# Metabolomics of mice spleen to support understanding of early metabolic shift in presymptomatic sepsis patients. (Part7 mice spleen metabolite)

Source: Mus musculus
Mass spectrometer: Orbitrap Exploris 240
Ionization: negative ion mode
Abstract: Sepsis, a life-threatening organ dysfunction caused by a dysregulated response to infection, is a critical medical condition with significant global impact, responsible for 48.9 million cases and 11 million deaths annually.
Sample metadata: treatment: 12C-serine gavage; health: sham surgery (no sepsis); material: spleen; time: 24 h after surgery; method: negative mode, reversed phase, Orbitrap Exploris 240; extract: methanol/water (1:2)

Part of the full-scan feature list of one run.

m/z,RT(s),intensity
337.997,114,8.8e5
348.026,114,8.8e5
173.093,114,6.7e5
317.937,119,8.3e5
225.897,121,1.5e6
215.868,121,1.4e6
135.902,121,1.3e6
125.873,121,1.2e6
89.024,124,1.7e6
174.041,124,1.1e6
68.996,125,6.5e5
89.024,126,2.5e7
187.042,126,2.3e6
231.968,126,2.2e6
68.996,126,6.1e5
186.046,126,5.7e5
231.099,126,3.0e6
243.968,126,2.6e6
244.130,129,9.3e5
217.119,132,3.4e6
341.984,132,9.1e5
352.013,132,5.9e5
306.050,135,8.9e5
225.897,137,1.5e6
215.869,137,1.2e6
145.931,139,1.7e6
396.012,140,2.0e6
292.966,140,1.3e6
68.996,140,7.6e5
442.017,140,7.0e5
148.044,140,6.2e5
125.873,143,1.2e6
100.934,143,1.1e6
215.868,145,1.4e6
89.024,147,5.6e5
306.077,149,2.2e6
258.182,149,2.0e6
68.996,149,7.2e5
128.035,157,7.4e5
252.900,158,6.8e5
262.929,158,6.3e5
100.934,159,7.1e5
207.837,159,5.6e5
258.182,163,3.1e6
178.978,163,9.9e5
206.973,164,7.8e5
267.146,166,1.6e6
125.873,170,1.5e6
127.870,174,9.0e5
260.125,180,5.8e5
245.114,182,1.1e6
187.109,184,2.3e6
332.031,184,6.7e5
322.003,184,6.5e5
311.974,184,5.4e5
125.873,189,1.5e6
127.870,189,9.3e5
215.869,190,1.8e6
242.078,201,1.1e6
125.873,207,1.5e6
173.093,213,2.0e6
207.931,213,7.7e5
227.894,219,7.2e5
244.130,226,9.8e5
360.099,230,1.7e6
275.010,230,1.5e6
68.996,230,6.4e5
135.902,236,1.8e6
125.873,236,1.5e6
137.899,236,5.9e5
225.897,237,2.2e6
215.868,237,1.8e6
197.902,237,5.7e5
285.073,241,1.0e6
187.109,242,7.3e5
68.996,242,5.9e5
125.873,245,1.3e6
235.926,247,2.4e6
145.931,248,2.2e6
275.010,249,2.0e6
360.099,251,6.8e6
406.104,251,2.8e6
491.194,251,2.6e6
276.018,251,1.7e6
445.188,251,1.3e6
316.109,251,1.3e6
231.020,251,1.2e6
265.989,251,8.5e5
576.283,251,7.4e5
145.931,254,2.1e6
217.119,255,1.2e6
135.031,257,5.1e6
286.189,258,7.6e5
225.897,260,1.2e6
135.902,260,9.7e5
206.973,260,8.9e5
178.978,260,7.8e5
125.873,260,5.4e5
215.869,261,6.6e5
226.083,263,7.2e5
